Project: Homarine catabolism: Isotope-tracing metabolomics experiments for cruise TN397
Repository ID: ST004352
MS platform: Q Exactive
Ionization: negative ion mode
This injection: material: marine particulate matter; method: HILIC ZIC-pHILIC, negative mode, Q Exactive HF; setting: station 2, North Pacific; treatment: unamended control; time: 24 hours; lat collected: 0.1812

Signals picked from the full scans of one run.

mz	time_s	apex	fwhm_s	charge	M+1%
239.1129	318	4.8e4	22	-	-
211.0736	319	8.2e4	14	-	-
110.0237	319	7.9e4	24	-	-
207.0659	319	7.2e4	5	-	-
199.0734	319	7.0e4	10	-	-
249.1775	319	6.7e4	11	-	-
105.9824	319	6.4e4	14	-	-
76.9869	320	3.2e5	20	-	-
93.9998	320	5.3e4	7	-	-
129.0548	322	6.0e4	17	-	-
215.0096	322	5.1e4	5	-	-
80.0243	322	8.7e4	32	-	-
84.0444	322	8.7e4	60	-	-
96.0193	322	6.6e4	13	-	-
268.9464	323	1.1e5	16	-	-
136.9475	323	6.6e4	43	-	-
211.9122	324	7.1e4	5	-	-
221.1546	324	5.9e4	41	-	-
91.0390	324	5.2e4	25	-	-
61.0007	325	5.1e5	56	-	-
140.9854	325	5.3e4	6	-	-
78.9657	326	6.8e4	20	-	-
196.0626	326	4.7e4	9	-	-
82.9599	327	5.8e4	30	-	-
61.0039	330	8.0e4	10	-	-
199.1701	330	6.7e4	123	-	-
157.0115	330	5.9e4	17	-	-
78.9178	330	5.5e4	9	-	-
199.0735	332	8.2e4	64	-	-
171.1384	332	7.9e4	124	-	-
169.0514	332	7.0e4	18	-	-
93.0447	332	6.4e4	17	-	-
112.0506	334	1.0e5	40	-	-
99.0553	334	6.2e4	22	-	-
123.0304	334	4.8e4	12	-	-
137.0460	335	7.2e4	10	-	-
96.0444	335	5.3e4	12	-	-
147.0305	335	5.3e4	14	-	-
61.0431	336	5.5e4	15	-	-
80.9157	337	6.4e4	29	-	-
137.0541	337	5.2e4	11	-	-
97.0033	337	4.9e4	16	-	-
154.0615	337	4.6e4	10	-	-
66.0085	338	4.5e5	9	-	-
67.0289	338	2.5e5	45	-	-
117.0196	338	1.0e5	6	-	-
311.1691	338	6.5e4	15	-	-
228.0888	338	6.2e4	20	-	-
187.0733	338	6.1e4	47	-	-
100.0030	338	6.1e4	23	-	-
215.0096	338	5.0e4	11	-	-
149.0825	338	5.0e4	10	-	-
179.0569	338	4.7e4	13	-	-
95.0603	339	9.9e4	50	-	-
213.0893	339	9.2e4	8	-	-
121.0591	339	5.4e4	13	-	-
293.1765	340	8.2e4	82	-	-
93.0196	340	5.7e4	13	-	-
155.0355	341	7.0e4	24	-	-
235.9535	343	5.2e4	18	-	-
172.9574	344	2.5e5	50	-	-
169.0514	344	7.5e4	8	-	-
176.0573	344	5.6e4	22	-	-
96.9763	345	3.8e5	57	-	-
116.9335	345	4.9e4	41	-	-
61.0368	346	8.8e4	40	-	-
154.9467	346	8.4e4	47	-	-
85.0396	348	7.9e4	42	-	-
77.9685	348	7.9e4	83	-	-
76.9869	349	3.5e5	8	-	-
61.9982	349	1.2e5	34	-	-
214.0808	349	7.5e4	10	-	-
200.0575	349	5.2e4	13	-	-
115.0503	350	7.4e4	86	-	-
125.0711	350	7.2e4	20	-	-
96.0444	350	5.2e4	14	-	-
140.9854	351	6.7e4	35	-	-
154.0614	352	6.8e4	16	-	-
243.0997	352	5.1e4	13	-	-
213.0892	353	7.4e4	13	-	-
151.0506	353	5.4e4	6	-	-
108.0445	353	4.6e4	27	-	-
78.9178	354	4.9e4	15	-	-
147.0304	354	4.8e4	8	-	-
137.9397	355	5.2e5	329	-	-
61.0431	355	6.2e4	9	-	-
61.0368	355	8.9e4	28	-	-
88.0029	355	7.4e4	108	-	-
164.0458	355	6.6e4	31	-	-
61.0012	356	3.7e5	13	-	-
92.0324	356	1.4e5	16	-	-
79.0290	356	1.1e5	18	-	-
68.0243	356	7.6e4	11	-	-
196.0626	356	6.7e4	26	-	-
215.1046	356	5.6e4	7	-	-
148.0702	356	5.2e4	12	-	-
61.0270	357	1.1e5	28	-	-
214.0803	357	7.8e4	19	-	-
93.0447	357	7.3e4	16	-	-
248.7664	357	6.1e4	36	-	-
237.1244	359	4.3e5	253	1	16
152.0379	360	2.0e5	16	-	-
473.2829	360	5.6e4	10	-	-
157.0114	360	5.3e4	8	-	-
93.9719	361	1.0e5	15	-	-
96.9764	362	3.8e5	42	-	-
93.0002	362	5.0e4	6	-	-
100.0030	363	6.7e4	81	-	-
214.0389	363	6.3e4	10	-	-
99.0553	363	6.3e4	25	-	-
171.0670	364	4.4e5	16	-	-
160.0621	364	1.6e5	10	-	-
225.0893	364	1.3e5	17	-	-
159.0768	364	1.1e5	45	-	-
210.0784	364	9.4e4	16	-	-
146.0464	364	8.9e4	25	-	-
239.1400	364	8.7e4	30	-	-
68.0243	364	6.0e4	4	-	-
96.0444	365	5.5e4	30	-	-
134.0462	366	1.2e5	17	-	-
114.9352	366	9.0e4	38	-	-
96.0193	366	5.6e4	13	-	-
249.1778	367	6.0e4	11	-	-
61.0006	368	5.0e5	65	-	-
189.0889	368	7.2e4	16	-	-
137.0711	368	5.1e4	14	-	-
222.9700	368	4.5e4	10	-	-
157.0512	369	5.2e5	14	1	10
122.0350	369	5.2e5	15	-	-
147.0668	369	5.1e5	15	1	8
90.0087	369	5.0e5	16	-	-
159.0669	369	4.9e5	17	-	-
186.0780	369	4.3e5	15	1	12
162.0666	369	3.4e5	15	-	-
93.0083	369	3.4e5	12	-	-
138.0664	369	3.4e5	44	-	-
146.0715	369	3.2e5	15	-	-
135.0667	369	3.0e5	17	-	-
89.0134	369	3.0e5	13	-	-
116.0244	369	2.7e5	17	-	-
172.0623	369	2.7e5	15	-	-
99.0189	369	2.7e5	52	-	-
173.0826	369	2.5e5	15	-	-
161.0826	369	2.5e5	15	-	-
121.0397	369	2.2e5	14	-	-
189.0778	369	2.0e5	10	-	-
162.0778	369	2.0e5	15	-	-
190.0730	369	1.9e5	5	-	-
174.0778	369	1.8e5	6	-	-
158.0465	369	1.8e5	9	-	-
165.0775	369	1.8e5	5	-	-
133.0398	369	1.8e5	12	-	-
107.0370	369	1.7e5	15	-	-
119.0605	369	1.7e5	14	-	-
213.0892	369	1.7e5	13	-	-
187.0620	369	1.6e5	6	-	-
110.0430	369	1.6e5	14	-	-
117.0197	369	1.4e5	5	-	-
216.0890	369	1.3e5	15	-	-
184.0624	369	1.2e5	16	-	-
160.0509	369	1.2e5	11	-	-
188.0936	369	1.2e5	11	-	-
183.0672	369	1.2e5	10	-	-
76.0028	369	1.1e5	12	-	-
93.0447	369	1.1e5	11	-	-
115.0291	369	1.1e5	6	-	-
146.0545	369	1.0e5	23	-	-
108.0323	369	1.0e5	8	-	-
158.0716	369	1.0e5	26	-	-
156.0560	369	1.0e5	12	-	-
135.9701	369	9.4e4	146	-	-
134.0589	369	9.4e4	24	-	-
122.0714	369	9.3e4	23	-	-
80.0242	369	9.2e4	27	-	-
203.0935	369	8.4e4	24	-	-
228.0889	369	8.2e4	29	-	-
94.0036	369	8.2e4	55	-	-
155.0355	369	8.0e4	14	-	-
169.0513	369	7.7e4	16	-	-
174.0667	369	7.6e4	26	-	-
158.0351	369	7.4e4	7	-	-
176.0824	369	7.0e4	20	-	-
237.0893	369	6.6e4	8	-	-
143.0354	369	6.4e4	16	-	-
164.0571	369	6.2e4	6	-	-
229.0845	369	5.9e4	8	-	-
200.0574	369	5.7e4	19	-	-
101.0345	369	5.7e4	23	-	-
243.1000	369	5.6e4	14	-	-
165.0408	369	4.9e4	6	-	-
252.1007	369	4.8e4	7	-	-
129.0448	369	4.8e4	6	-	-
182.0466	369	4.8e4	10	-	-
103.0291	369	4.6e4	16	-	-
152.0821	369	4.4e4	13	-	-
96.0556	370	3.7e5	36	-	-
144.0559	370	2.7e5	15	-	-
202.0732	370	1.3e5	27	-	-
133.0591	370	1.2e5	15	-	-
185.0828	370	1.2e5	15	-	-
201.0778	370	9.7e4	8	-	-
239.1059	370	9.1e4	10	-	-
211.0737	370	7.3e4	16	-	-
201.0890	370	7.0e4	12	-	-
230.1048	370	5.7e4	18	-	-
223.0736	370	5.6e4	8	-	-
93.0196	370	4.8e4	30	-	-
218.1047	370	4.7e4	29	-	-
61.0014	371	2.5e5	9	-	-
196.0625	371	6.8e4	25	-	-
176.0572	371	6.4e4	33	-	-
105.9824	371	5.9e4	11	-	-
152.0016	373	1.7e5	29	-	-
239.1129	373	4.6e4	74	-	-
214.0806	374	9.1e4	14	-	-
227.1049	374	6.7e4	12	-	-
199.1700	374	6.1e4	34	-	-
115.0058	374	5.5e4	26	-	-
178.0727	374	5.2e4	18	-	-
82.9599	374	4.7e4	4	-	-
132.0194	375	4.5e4	20	-	-
179.0568	376	1.5e5	5	-	-
112.0394	376	9.6e4	10	-	-
178.0617	376	7.2e4	25	-	-
151.0505	376	6.8e4	14	-	-
134.0544	376	5.3e4	38	-	-
176.0936	378	5.7e4	15	-	-
85.0032	378	4.9e4	5	-	-
117.0196	379	7.0e4	6	-	-
136.0395	380	4.8e5	23	-	-
92.0495	380	1.3e5	29	-	-
114.9353	380	1.0e5	17	-	-
172.0068	381	3.2e5	16	-	-
149.0825	381	8.8e4	42	-	-
119.0352	381	8.4e4	7	-	-
187.0732	381	7.5e4	10	-	-
80.9157	381	6.8e4	40	-	-
230.1048	381	5.1e4	11	-	-
112.0394	381	4.8e4	7	-	-
126.0300	381	4.5e4	17	-	-
129.0377	382	1.4e5	13	-	-
115.0139	382	4.6e4	25	-	-
131.0435	384	5.0e4	8	-	-
151.0505	384	4.8e4	9	-	-
61.0359	387	8.6e4	25	-	-
228.0697	387	4.9e4	19	-	-
115.0058	388	4.5e4	12	-	-
134.0463	388	7.4e4	20	-	-
214.0813	388	7.1e4	11	-	-
211.0735	389	4.5e4	7	-	-
235.9537	390	5.2e4	16	-	-
87.0440	391	3.7e5	151	-	-
302.0010	393	6.2e4	18	-	-
61.0175	394	2.7e5	6	-	-
306.0584	394	1.4e5	15	-	-
251.0788	394	7.6e4	36	-	-
111.0190	395	4.0e5	30	-	-
243.0623	395	2.9e5	20	-	-
101.0346	395	6.4e4	33	-	-
61.0166	396	4.4e5	6	-	-
279.0396	396	4.5e4	12	-	-
213.0736	397	1.0e5	30	-	-
61.0049	397	8.6e4	7	-	-
369.0614	397	5.1e4	20	-	-
215.0096	397	4.7e4	28	-	-
471.9438	398	4.7e4	5	-	-
183.0671	399	8.3e4	10	-	-
157.0114	399	6.1e4	34	-	-
211.0736	399	5.5e4	6	-	-
61.0019	400	1.3e5	8	-	-
115.0139	400	4.5e4	8	-	-
129.0296	401	5.6e4	25	-	-
66.0166	402	5.2e4	8	-	-
122.9748	403	4.5e4	7	-	-
117.0911	404	5.1e4	49	-	-
138.0664	406	4.7e5	4	-	-
97.0397	406	4.6e5	4	-	-
134.0715	406	4.4e5	4	-	-
177.0777	406	4.1e5	4	-	-
179.0570	406	4.1e5	5	-	-
162.0666	406	4.0e5	4	-	-
160.0622	406	3.9e5	4	-	-
146.0715	406	3.7e5	4	-	-
96.9590	406	3.5e5	4	-	-
173.0827	406	3.4e5	4	-	-
149.0461	406	3.3e5	4	-	-
84.0192	406	3.3e5	4	-	-
172.0623	406	3.2e5	4	-	-
144.0559	406	3.0e5	4	-	-
94.0400	406	2.9e5	4	-	-
189.0777	406	2.9e5	4	-	-
133.0398	406	2.8e5	4	-	-
202.0732	406	2.8e5	4	-	-
161.0454	406	2.6e5	14	-	-
112.0506	406	2.5e5	4	-	-
225.0893	406	2.4e5	4	-	-
184.0623	406	2.4e5	5	-	-
119.0241	406	2.4e5	4	-	-
178.0616	406	2.3e5	4	-	-
200.0939	406	2.2e5	4	-	-
112.0398	406	2.2e5	4	-	-
135.0555	406	2.2e5	4	-	-
140.0457	406	2.1e5	5	-	-
94.0036	406	2.1e5	6	-	-
113.0346	406	2.1e5	7	-	-
125.0347	406	2.0e5	4	-	-
146.0351	406	1.9e5	4	-	-
164.0459	406	1.7e5	4	-	-
187.0620	406	1.7e5	4	-	-
127.0503	406	1.7e5	4	-	-
158.0465	406	1.7e5	5	-	-
151.0617	406	1.6e5	6	-	-
139.0504	406	1.6e5	6	-	-
173.0462	406	1.5e5	4	-	-
164.0823	406	1.5e5	6	-	-
154.0614	406	1.5e5	5	-	-
216.0891	406	1.5e5	4	-	-
137.0459	406	1.5e5	5	-	-
148.0621	406	1.4e5	6	-	-
152.0458	406	1.4e5	4	-	-
201.0780	406	1.4e5	5	-	-
123.0190	406	1.4e5	4	-	-
117.0198	406	1.3e5	7	-	-
193.0727	406	1.3e5	7	-	-
80.0243	406	1.3e5	8	-	-
204.0887	406	1.3e5	5	-	-
191.0933	406	1.2e5	8	-	-
152.0823	406	1.2e5	7	-	-
174.0668	406	1.2e5	6	-	-
150.0301	406	1.2e5	10	-	-
191.0567	406	1.2e5	4	-	-
149.0825	406	1.2e5	5	-	-
110.0714	406	1.2e5	5	-	-
176.0824	406	1.2e5	7	-	-
243.0998	406	1.1e5	3	-	-
228.0888	406	1.0e5	11	-	-
115.0502	406	1.0e5	8	-	-
143.0355	406	9.6e4	6	-	-
164.0571	406	9.3e4	4	-	-
147.0303	406	9.1e4	11	-	-
199.0735	406	8.7e4	6	-	-
126.0299	406	8.6e4	4	-	-
99.0553	406	7.9e4	6	-	-
137.0711	406	7.3e4	6	-	-
172.0703	406	4.7e4	12	-	-
187.0734	406	4.6e4	18	-	-
176.0573	406	4.6e4	8	-	-
471.9437	408	9.0e4	6	-	-
300.9798	408	6.8e4	10	-	-
109.0049	408	5.3e4	19	-	-
61.0045	408	4.9e4	10	-	-
199.1701	409	4.5e4	9	-	-
228.0697	410	5.0e4	33	-	-
76.0029	411	4.7e4	10	-	-
196.0624	414	5.8e4	9	-	-
76.9869	416	2.4e5	12	-	-
122.0715	416	4.9e4	18	-	-
61.0365	417	7.2e4	41	-	-
146.9725	417	5.6e4	26	-	-
61.0272	418	7.4e4	20	-	-
74.9927	419	5.5e4	7	-	-
174.0667	419	5.2e4	6	-	-
148.0430	423	2.7e5	9	-	-
214.0807	423	8.3e4	23	-	-
250.9902	425	1.7e5	9	-	-
140.9852	425	1.6e5	32	-	-
272.9725	425	1.1e5	17	-	-
256.0862	425	9.6e4	23	-	-
159.0292	425	5.0e5	9	-	-
126.9947	425	2.4e5	14	-	-
125.9899	425	2.0e5	14	-	-
79.9562	426	3.9e5	18	-	-
258.0812	426	5.0e4	24	-	-
98.0236	427	1.3e5	14	-	-
134.0463	427	6.3e4	19	-	-
150.0164	427	6.2e4	5	-	-
61.0368	427	5.5e4	11	-	-
103.0390	427	4.8e4	23	-	-
144.9570	427	4.5e4	8	-	-
106.9798	428	3.8e5	12	-	-
135.0303	428	2.6e5	18	-	-
198.0782	428	1.4e5	6	-	-
336.0797	428	1.3e5	19	-	-
122.9748	428	1.2e5	25	-	-
156.0560	428	7.2e4	35	-	-
79.0290	428	6.2e4	21	-	-
61.0011	429	3.2e5	27	-	-
493.0956	429	8.2e4	15	-	-
298.9570	430	1.4e5	32	-	-
109.0049	431	2.0e5	6	-	-
95.0603	431	7.0e4	25	-	-
191.0933	431	6.6e4	17	-	-
121.0591	431	5.8e4	16	-	-
154.9466	433	5.1e4	5	-	-
61.0166	434	3.8e5	7	-	-
108.0193	435	2.8e5	6	-	-
175.0618	435	2.6e5	7	-	-
135.0668	435	2.4e5	5	-	-
98.0236	435	1.3e5	5	-	-
200.0938	435	1.2e5	12	-	-
